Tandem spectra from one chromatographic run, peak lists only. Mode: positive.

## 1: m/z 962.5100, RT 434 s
m/z 962.5058/999|889.9714/597|889.4728/573|733.8229/247|890.4735/239|733.3057/216|808.4468/207|808.9526/194|491.2487/185|660.7875/170|733.3288/148|423.3673/140|660.2861/131|733.7926/105|724.8067/102|724.3020/98|816.9501/83|129.0651/79.

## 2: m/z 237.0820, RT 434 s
m/z 191.1050/999|222.1248/974|137.0265/515|175.0755/507|109.0297/420|111.0484/371|107.0495/361|176.0862/358|111.0431/310|135.0466/260|209.1174/250|195.1001/237|181.0530/212|177.0879/210|163.0425/201|133.0668/193|105.0765/190|123.0773/169.

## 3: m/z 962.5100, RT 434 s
m/z 889.9745/999|962.4966/963|889.4747/624|733.3117/563|890.4770/416|733.8140/329|491.2343/234|816.4426/211|808.4384/200|808.9292/174|808.9532/172|890.5120/170|890.9698/161|423.3636/159|441.3778/155|660.7888/148|660.2767/147|724.8028/140.

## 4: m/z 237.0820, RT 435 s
m/z 191.1097/999|222.1256/479|111.0429/420|135.0449/250|109.0263/208|175.0724/175|125.0666/164|107.0495/162|111.0513/153|195.0973/140|109.0319/135|163.0392/134|176.0866/132|177.0899/116|137.0229/111|91.0560/110|181.0544/109|125.0579/103.

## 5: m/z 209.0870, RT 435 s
m/z 181.1231/999|194.0995/358|69.0038/357|105.0756/329|125.0600/317|121.0682/308|97.0650/289|83.0551/270|119.0853/228|135.1210/228|107.0525/212|195.1053/191|71.0110/184|109.0634/182|91.0567/175|107.0851/173|121.0994/168|68.9951/159.

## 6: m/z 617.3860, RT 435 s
m/z 423.3636/999|203.1821/471|405.3552/426|217.1957/391|147.1165/352|177.1677/314|161.1360/256|617.3934/244|599.4041/228|175.1511/217|205.1933/212|424.3582/209|95.0884/201|229.1972/191|189.1618/188|163.1513/181|109.1033/169|121.1010/161.

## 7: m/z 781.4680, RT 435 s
m/z 441.3741/999|423.3628/600|424.3657/263|305.0917/247|442.3812/238|599.3986/144|111.0446/112|287.0800/76|85.0305/74|323.0991/66|159.0271/65|147.0664/61|442.3972/59|405.3519/58|423.3895/58|305.1033/56|583.4069/56|383.3322/54.

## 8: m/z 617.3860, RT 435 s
m/z 423.3662/999|217.1931/511|617.3913/441|599.3988/401|405.3457/388|203.1816/375|149.1360/335|187.1491/331|229.1966/318|161.1327/293|441.3712/291|135.1234/265|424.3695/258|393.3596/244|177.1634/243|285.2500/227|133.1017/210|407.3824/206.

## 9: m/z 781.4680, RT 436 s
m/z 423.3638/999|441.3817/921|442.3755/617|424.3637/367|441.3624/364|305.0871/272|781.4651/246|424.3756/180|111.0433/158|599.4134/158|203.1765/131|600.3997/127|441.4038/105|129.0551/102|85.0295/96|383.3477/95|328.1562/94|147.0673/92.

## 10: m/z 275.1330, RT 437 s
m/z 176.1267/999|159.0941/865|221.0476/825|233.1731/734|172.0950/608|135.0855/597|133.1021/575|105.0734/565|245.0843/554|107.0513/546|203.1712/532|117.0720/489|100.1132/478|218.1169/478|147.1236/456|131.0820/434|188.1186/424|192.1374/413.

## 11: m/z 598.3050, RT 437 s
m/z 598.2979/999|299.1246/461|299.1463/262|177.1651/250|553.2928/214|328.9743/198|367.1676/198|468.2308/195|159.1232/189|580.3364/170|423.3560/160|385.1591/157|390.2233/150|494.8373/150|325.1266/147|325.2030/147|217.1151/141|353.1858/141.

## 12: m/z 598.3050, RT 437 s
m/z 561.7815/999|559.2272/923|396.0812/897|211.1464/833|431.7754/833|126.0597/794|303.1667/743|271.1132/641|455.2688/641|397.2043/628|498.2058/628|519.7338/589|135.0828/577|330.1841/551|581.3948/551|473.3456/538|89.0575/512|141.0142/512.

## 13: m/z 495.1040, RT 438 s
m/z 347.1143/999|477.2641/440|348.1191/223|425.7364/189|193.1224/159|121.1054/140|395.2010/138|220.1260/132|271.1113/124|407.2677/124|491.2231/124|433.2955/122|133.0633/119|152.0729/119|416.2859/113|208.0743/111|319.1743/111|216.1469/108.

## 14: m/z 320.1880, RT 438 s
m/z 263.1651/999|279.2022/554|279.1881/475|109.0745/272|83.0938/205|263.2251/188|280.1952/177|105.0698/160|303.2419/154|234.1544/135|131.0884/132|91.0596/115|279.2261/112|167.1239/109|231.1360/109|303.2050/109|110.1050/107|139.0770/107.

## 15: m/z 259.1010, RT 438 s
m/z 121.0315/999|185.0954/146|157.1024/144|132.0794/134|165.0697/134|122.0356/116|213.1592/114|198.0856/113|203.0615/108|136.1251/106|190.0699/104|123.0816/100|213.0618/100|245.0713/100|105.0697/93|214.1617/93|79.0591/91|153.0681/87.

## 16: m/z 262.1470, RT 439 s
m/z 262.1451/999|247.1355/416|247.1225/249|220.1866/223|203.1344/192|161.0485/181|246.1113/156|202.1272/153|206.0932/149|222.0277/135|135.0840/129|248.1256/122|111.0796/115|152.0126/99|163.1075/97|131.0047/95|149.1203/95|204.1320/93.

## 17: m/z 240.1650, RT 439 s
m/z 111.0460/999|130.1633/380|240.1679/246|130.1563/132|196.1116/100|210.1297/87|198.0670/80|131.1639/54|157.0945/53|128.0788/51|152.0690/51|211.1343/50|212.0892/49|185.0995/45|107.0957/43|81.0042/41|195.0807/37|181.1259/36.

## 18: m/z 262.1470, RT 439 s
m/z 246.1142/999|247.1245/714|191.0822/479|92.0663/362|107.0504/358|137.0913/321|133.1082/313|146.0705/292|246.1292/273|248.1237/272|203.1247/268|206.0897/252|246.1035/247|159.0876/240|121.1020/227|248.1419/223|139.0838/219|205.2207/187.

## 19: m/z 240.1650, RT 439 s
m/z 111.0441/999|130.1587/599|111.0509/357|198.0677/334|130.1669/211|225.1559/126|185.0971/86|74.0994/86|128.1456/81|170.0820/75|211.1338/69|185.1073/64|195.0814/64|211.1519/57|171.0905/51|167.0841/51|156.0990/49|210.1241/49.

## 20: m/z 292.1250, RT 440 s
m/z 112.0757/999|69.0714/407|151.0815/326|119.0863/186|191.1119/175|121.1024/147|83.0573/146|91.0537/138|152.0698/135|187.0954/135|123.0790/132|247.1424/132|112.0873/132|110.0675/129|138.0907/129|167.0838/129|109.0642/124|197.0943/124.

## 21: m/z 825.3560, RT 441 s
m/z 424.1767/999|425.1790/130|716.7560/50|447.1618/33|588.8409/30|808.2645/25|727.3741/25|766.4734/23|446.1542/21|671.2472/21|425.2057/20|651.6133/20|661.2340/20|483.1780/18|568.7650/18|780.2349/18|210.1333/18|786.3618/18.

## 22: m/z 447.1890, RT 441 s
m/z 391.1512/999|333.1679/727|334.1684/118|387.2189/95|392.1573/82|407.2649/74|137.0311/68|336.2730/62|376.2100/51.

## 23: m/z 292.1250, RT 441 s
m/z 112.0789/999|210.1139/548|91.0608/438|171.1171/299|79.0538/294|129.0725/279|91.0549/259|136.0844/259|233.1530/254|163.1211/244|67.0557/239|105.0699/231|121.0947/229|161.1077/209|210.0991/204|81.0698/199|263.1654/194|105.0649/189.

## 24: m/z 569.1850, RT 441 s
m/z 345.1363/999|265.1090/723|207.0636/664|149.0228/587|453.1132/334|451.2367/315|345.1221/290|112.1094/284|451.2560/276|434.0096/246|141.0693/242|141.0628/238|265.0950/236|512.1508/219|316.1964/211|469.2481/207|247.0728/203|554.3803/203.

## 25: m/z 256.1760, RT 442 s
m/z 213.1535/999|185.1198/777|199.1372/638|184.1090/279|184.1188/244|198.1304/227|199.1500/227|107.0907/215|242.1525/192|242.1412/178|238.1572/167|214.1599/164|185.1313/161|227.1609/144|186.1329/124|223.1351/122|227.1695/105|144.0842/101.

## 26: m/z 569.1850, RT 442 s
m/z 265.1099/999|345.1367/565|511.1634/489|207.0637/477|149.0233/348|207.0783/346|293.1739/334|306.1805/310|393.1332/290|451.2542/273|533.4066/267|451.2313/265|552.3906/263|300.1638/255|311.0865/255|74.0651/251|512.3381/223|313.1647/199.

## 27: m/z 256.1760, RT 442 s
m/z 213.1544/999|185.1227/790|199.1344/426|238.1551/263|227.1667/230|198.1283/205|184.1151/201|214.1579/148|229.1757/108|212.1463/97|200.1431/95|240.1871/85|241.1852/79|169.1090/72|159.1178/67|168.0544/67|157.0949/67|186.1244/67.

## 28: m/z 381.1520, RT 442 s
m/z 363.2390/999|256.0981/926|152.0793/916|166.1308/843|236.1438/843|105.0757/837|247.1388/593|253.1082/577|151.0790/562|299.1878/510|124.0786/489|191.0859/489|199.0786/489|167.1351/479|135.0913/468|182.0991/447|218.0641/437|150.0443/427.

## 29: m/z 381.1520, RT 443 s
m/z 131.0859/999|234.1207/917|364.2750/876|341.2172/831|224.0112/794|123.0791/739|135.0476/684|293.0974/657|121.0929/629|115.0456/616|149.0299/616|185.0989/588|123.0419/561|159.1230/561|257.0851/520|109.0670/506|289.1534/493|107.0949/479.

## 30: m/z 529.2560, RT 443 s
m/z 112.1112/999|380.2275/947|485.3025/889|501.2617/828|424.2389/802|207.0663/763|235.1260/736|441.2298/736|511.2185/723|327.0883/697|123.0828/662|419.2458/644|440.2037/618|494.2324/605|512.2396/605|278.2121/591|485.2873/570|149.0207/565.

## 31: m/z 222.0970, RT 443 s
m/z 207.1058/999|206.0969/170|208.1048/92|165.0683/79|220.1104/78|191.0744/45|179.0832/42|181.0443/42|166.0823/32|222.0963/27|179.0936/26.

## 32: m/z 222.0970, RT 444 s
m/z 207.1050/999|206.0966/136|208.1088/122|165.0675/60|192.0833/50|165.0758/34|191.0695/31|220.1121/29|178.0753/29|191.0827/29.

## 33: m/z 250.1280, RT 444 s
m/z 235.1410/999|235.1296/602|221.1199/179|236.1377/162|94.0386/152|221.1296/121|129.0745/117|81.0733/110|203.0849/96|119.0829/92|121.1018/90|222.1380/79|133.0993/77|248.1482/67|105.0750/62|120.0872/60|149.0293/58|136.0196/56.

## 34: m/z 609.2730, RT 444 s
m/z 112.1134/999|508.0212/937|600.1611/859|550.2252/765|564.2658/765|281.1789/749|317.1866/734|226.1505/718|420.6970/687|563.3063/671|591.3005/624|337.1967/609|533.3125/593|167.1256/546|177.1011/500|321.1518/500|564.7737/500|240.1670/468.

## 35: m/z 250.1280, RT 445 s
m/z 235.1384/999|222.1312/376|131.0270/199|236.1400/186|116.9894/168|209.1273/165|221.1277/156|117.0700/134|220.1187/127|220.1115/125|127.1220/122|133.0993/122|95.0803/117|145.0999/116|209.0999/113|91.0537/110|133.0671/110|234.1270/101.

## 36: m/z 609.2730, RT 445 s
m/z 421.1970/999|445.2196/953|591.3145/841|423.1953/795|201.0974/785|561.7260/718|388.1407/572|592.2897/549|528.7149/505|416.2193/493|568.2198/493|258.1499/471|436.2522/437|437.2492/437|591.2357/437|229.0522/415|327.1922/415|292.2513/404.

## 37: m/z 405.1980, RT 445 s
m/z 163.1169/999|387.2260/986|163.1091/825|93.0712/789|105.0717/752|289.2143/735|341.2089/708|109.1084/683|109.1021/651|127.0603/563|347.1924/553|147.1185/508|142.0322/472|161.0973/463|219.1398/445|261.2162/445|388.2231/436|191.1185/426.

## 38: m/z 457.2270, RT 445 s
m/z 457.2288/999|376.2596/195|341.0786/192|121.0968/186|152.0909/186|440.1997/170|285.1974/167|399.2336/164|419.0338/156|215.0720/150|225.1502/150|364.1592/148|281.0972/145|225.1784/134|316.1706/134|401.2065/131|231.1226/125|441.1729/125.

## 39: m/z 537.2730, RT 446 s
m/z 537.2775/999|457.2652/704|458.2651/227|242.1156/202|480.3240/119|180.0922/104|184.0801/97|253.1604/92|475.3096/90|449.1974/87|509.2792/87|218.1169/86|352.1996/78|265.1117/78|225.1781/77|377.1413/77|481.1786/77|491.2115/75.

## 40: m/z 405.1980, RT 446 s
m/z 387.2222/999|123.0817/593|163.1175/561|388.2812/551|321.1330/547|289.2176/541|365.2016/527|109.0990/442|405.1928/442|93.0670/429|147.1117/409|157.0790/409|119.0916/402|314.2489/396|163.1103/387|342.2093/382|235.1413/379|95.0871/349.

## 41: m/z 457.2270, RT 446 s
m/z 440.1858/999|377.1329/602|320.1697/549|173.1510/541|377.1482/541|303.1873/518|375.2782/442|417.1636/439|273.0722/435|369.2037/404|416.2368/381|315.0903/374|374.1577/366|439.2585/360|314.1682/358|225.1776/343|121.0689/305|417.1977/305.

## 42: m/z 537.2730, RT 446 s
m/z 389.2538/999|457.2611/831|343.9411/774|520.2608/695|450.2930/607|69.0788/470|328.1211/470|409.2701/460|123.0858/450|402.2785/441|473.0804/431|458.2555/421|478.3325/411|502.4021/411|133.0898/401|457.2483/393|271.1509/392|310.1681/392.

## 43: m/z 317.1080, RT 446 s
m/z 277.1790/999|257.1149/341|277.1945/312|259.1302/248|135.0802/231|107.0494/200|159.1188/200|112.1222/173|277.1602/142|290.2203/142|175.0871/137|259.1441/129|272.2023/129|218.1232/121|195.0720/116|145.1135/113|277.1415/113|109.0678/110.

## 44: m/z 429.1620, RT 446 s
m/z 133.0670/999|138.0593/622|186.0803/292|389.2359/292|388.1695/284|125.1010/280|245.0612/260|138.0514/252|421.6693/208|384.2903/200|176.0565/188|105.0682/184|389.1349/172|275.1655/168|315.0949/160|371.1931/160|293.0452/156|96.0520/144.

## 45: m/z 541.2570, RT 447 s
m/z 237.1125/999|209.1168/183|293.1797/114|541.2549/111|238.1203/86|159.0836/51|395.1812/50|523.3358/49|181.0511/46|261.1429/46|414.0753/41|231.1018/41|259.0082/39|141.0597/37|283.1499/36|437.0806/35|383.1608/34|159.0715/32.

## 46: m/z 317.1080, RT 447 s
m/z 261.1310/999|277.1783/962|259.1304/557|135.0832/271|93.0746/270|107.0519/260|173.0983/248|219.1858/218|109.1013/207|192.1056/207|231.0756/200|173.1269/192|136.0473/185|203.1091/174|219.1954/170|159.0309/163|215.1308/163|111.0770/159.

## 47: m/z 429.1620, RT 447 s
m/z 133.0663/999|138.0522/403|138.0606/400|371.2023/342|144.0651/312|389.1967/279|254.2216/226|133.0763/168|283.1243/149|135.0791/141|109.0337/121|134.0661/119|264.0716/116|110.0367/113|347.3028/113|389.1625/113|95.0931/110|388.2183/109.

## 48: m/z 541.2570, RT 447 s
m/z 237.1146/999|293.1747/176|141.0671/175|238.1232/108|209.1169/88|231.1009/74|238.1144/71|412.2109/69|181.0562/68|159.0755/57|261.1305/52|139.0817/47|383.1627/47|153.0551/39|125.0668/36|383.1790/35|479.3403/33|451.2543/31.

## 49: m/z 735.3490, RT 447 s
m/z 735.3582/999|319.1692/35|333.1706/26|713.3373/22|585.3265/20|401.1843/20|718.4003/19|500.2509/18|689.0419/18|675.3433/17|513.7174/17|676.2628/17|462.3245/15|682.3585/15|725.8925/14|549.1944/13|551.2983/13|329.1513/13.

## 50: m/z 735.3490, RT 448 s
m/z 735.3600/999|669.3860/161|473.3442/107|666.7953/88|677.2766/83|695.3359/80|149.1017/64|644.2893/61|390.1934/59|647.2803/56|714.3192/53|535.7829/51|717.3767/51|553.1587/50|584.2320/48|402.1515/47|717.3281/46|471.1050/43.

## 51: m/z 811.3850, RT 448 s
m/z 811.3885/999|654.3291/75|600.3857/52|770.1922/48|725.2946/47|635.3828/46|469.7757/45|772.3679/43|416.1493/41|758.4323/40|763.9100/39|710.3391/34|460.2762/33|324.1521/31|522.1198/31|626.3205/31|738.6156/31|738.8594/31.

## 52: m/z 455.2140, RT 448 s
m/z 159.0786/999|141.0674/903|195.1034/631|149.0970/540|243.1353/406|373.1417/366|374.1463/123|401.7011/110|129.0956/109|177.0959/99|121.1061/88|333.1465/65|333.1268/59|185.1344/56|237.2288/54|284.1837/51|137.1036/47|396.1676/46.

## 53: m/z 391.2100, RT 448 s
m/z 377.1320/999|391.2117/471|181.0576/145|197.0536/136|214.1224/77|249.1175/75|173.1038/60|336.1758/57|351.1786/57|133.1005/54|277.1754/54|363.2076/51|192.0777/49|235.1279/49|240.1116/44|191.1036/43|320.2290/41|163.0723/40.

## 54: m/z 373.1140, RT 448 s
m/z 333.1717/999|333.1588/379|119.0945/160|159.1298/154|135.1181/143|245.1268/140|207.1055/129|161.0593/126|218.1490/126|109.0634/123|173.1392/123|272.2442/107|313.1468/107|128.1135/101|282.1282/101|239.1190/93|138.0989/90|162.1390/87.

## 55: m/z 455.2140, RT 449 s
m/z 141.0671/999|159.0764/906|373.1394/482|149.0995/460|195.1027/366|243.1322/207|149.0925/191|160.0804/161|455.2087/146|177.0926/131|251.0712/120|142.0727/105|353.1695/96|374.1477/91|123.0837/90|121.0967/70|243.1436/64|129.0955/54.

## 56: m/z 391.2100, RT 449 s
m/z 391.2114/999|377.1335/923|181.0600/205|377.1535/131|373.1988/102|373.2321/89|227.0843/88|347.2917/85|165.1000/84|197.0534/76|253.1392/74|348.3120/74|91.0610/63|171.0772/63|331.1866/63|309.1320/61|105.0385/54|294.1414/54.

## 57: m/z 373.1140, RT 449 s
m/z 333.1621/999|333.1737/782|334.1809/431|333.1925/322|188.1559/297|291.1022/277|161.1343/250|201.1597/232|187.1165/209|274.1234/200|315.1584/187|245.0516/186|248.1850/186|331.1492/176|159.1157/172|181.1276/172|287.1338/172|133.0700/167.

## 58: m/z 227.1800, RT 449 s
m/z 213.0676/999|213.0571/925|105.0753/793|186.0924/524|212.0557/428|170.0963/397|184.0770/390|196.1288/288|129.0768/275|159.0215/275|172.0778/275|158.0597/256|100.9575/245|185.0426/243|143.0832/236|171.0969/236|171.1200/230|84.9615/224.

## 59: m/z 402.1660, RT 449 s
m/z 135.0802/999|135.0885/338|136.0835/120|107.0475/81|313.2235/45|201.1391/43|141.0733/38|361.2263/36|217.1267/34|170.0079/31|347.1488/30|344.1458/29|385.2140/28|125.0284/27|191.0648/26|384.2265/26|210.1038/26|306.2551/26.

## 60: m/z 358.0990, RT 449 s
m/z 297.1187/999|317.1761/571|173.0931/538|259.1814/538|282.1464/538|227.0629/527|277.2356/527|230.1216/516|202.1355/505|122.0766/494|187.1094/483|133.0749/428|182.0989/407|139.0783/395|145.0293/395|206.1595/395|322.2800/384|120.0944/373.

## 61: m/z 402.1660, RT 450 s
m/z 135.0792/999|135.0856/429|362.2105/161|393.0972/135|361.1943/112|343.1985/111|136.0874/105|141.1161/89|103.0417/77|133.0685/76|147.1309/71|222.1226/66|184.9976/63|303.2550/63|361.2294/63|136.0795/60|99.0462/60|153.0975/58.

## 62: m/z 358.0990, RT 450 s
m/z 317.1972/999|203.1906/801|293.1627/679|227.1335/666|259.1969/604|317.1818/555|107.0839/530|187.1156/518|112.0826/506|216.0254/506|174.1131/493|300.1642/456|199.1012/419|276.2136/419|187.0386/415|173.0620/395|223.1106/395|231.0684/382.

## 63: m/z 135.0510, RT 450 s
m/z 107.0506/999|77.0392/513|115.0553/124|120.0573/80|91.0584/71|91.0515/68|120.0643/48|79.0577/43|78.0419/42|119.0501/34|95.0536/32|108.0502/28|119.0571/25|94.0481/21|78.0506/16|116.0625/15|108.0601/15|95.0455/15.

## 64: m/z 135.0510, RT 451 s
m/z 107.0500/999|77.0397/656|91.0540/184|115.0543/69|79.0544/59|119.0495/48|120.0569/46|91.0636/39|108.0563/35|65.0412/23|78.0453/23|80.0618/15|79.0611/13|95.0505/12|92.0574/12.

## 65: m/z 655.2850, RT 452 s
m/z 350.1354/999|351.1339/110|655.2859/79|328.1438/34|175.0463/34|637.3365/29|638.3055/28|420.7314/24|185.1436/22|602.2944/22|638.3264/22|141.0976/21|315.0947/21|382.1618/21|637.6129/20|351.1522/20|381.1553/19|532.2802/19.

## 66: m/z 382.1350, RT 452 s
m/z 189.0964/999|171.0834/914|257.0895/691|217.0880/632|354.1700/547|277.2399/367|94.0737/361|287.0988/356|133.0983/351|299.1197/319|350.1636/319|355.1727/287|319.1927/255|212.1608/250|153.0548/245|283.1586/228|307.0033/223|105.0693/213.

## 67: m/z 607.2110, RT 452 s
m/z 566.1360/999|339.1479/728|545.1814/674|491.1776/627|527.3071/604|508.1991/542|400.2149/534|563.3295/519|392.1758/488|315.0499/457|518.7010/457|190.1224/410|197.0205/387|413.1320/356|578.8299/348|547.2516/341|590.3067/330|507.2115/318.

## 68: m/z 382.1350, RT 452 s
m/z 189.0877/999|341.1646/814|341.1253/629|301.2194/348|171.0836/331|364.2409/326|301.1999/320|188.1148/292|289.1947/286|364.2921/275|318.2242/264|149.0945/253|217.0862/252|217.0933/248|143.0880/236|229.1301/234|139.1094/230|177.1648/230.

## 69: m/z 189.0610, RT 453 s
m/z 128.0626/999|107.0514/674|131.0503/647|145.0643/595|152.0661/562|146.0773/508|174.0680/398|117.0680/376|133.1028/373|91.0531/331|105.0701/310|160.0522/302|144.0670/270|143.0496/266|161.1007/248|161.0927/244|160.0586/242|116.0540/215.

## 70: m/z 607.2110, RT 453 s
m/z 507.2118/999|392.1774/467|489.1913/453|508.2012/426|134.1050/383|505.2457/367|507.1906/338|557.3111/288|589.2975/246|273.1548/236|476.1475/236|296.2729/225|419.2851/225|508.1730/220|446.1528/215|573.3300/210|405.0297/194|546.3461/189.

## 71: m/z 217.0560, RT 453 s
m/z 171.0815/999|128.0642/717|160.0534/291|157.0677/254|161.0942/225|174.0671/221|171.0948/208|153.0707/189|122.0704/169|115.0560/167|172.0854/149|145.0634/141|152.0669/140|147.0490/136|184.0468/126|145.0704/122|161.0599/119|146.0741/111.

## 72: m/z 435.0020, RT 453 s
m/z 417.2339/999|418.2414/885|417.2756/710|141.0741/549|177.0926/475|353.1096/425|418.2238/407|112.1193/401|418.2625/382|241.1124/364|207.1045/352|226.1292/352|199.0968/339|291.1885/314|337.2030/314|395.1747/311|375.1822/308|333.1751/302.

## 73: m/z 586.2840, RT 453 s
m/z 237.1140/999|293.1786/374|545.1463/266|379.8813/252|451.2502/212|293.1685/167|570.3795/162|452.2444/143|259.0894/141|294.1772/127|417.2381/115|273.0060/102|159.0775/98|238.1226/92|259.1000/80|569.3302/74|153.1140/69|141.0627/64.

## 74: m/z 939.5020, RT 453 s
m/z 437.3415/999|438.3536/331|595.3657/259|613.3848/155|438.3375/114|419.3267/75|596.3540/71|614.3809/60|793.4454/59|342.2578/51|163.0695/46|439.3593/46|794.4428/44|847.8510/43|631.3903/42|838.7061/37|875.7102/36|455.3683/35.

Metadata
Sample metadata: run type: blank
Project: CoverCrop RootExudates LCMS/MS DDA
Tags: cover crops
Repository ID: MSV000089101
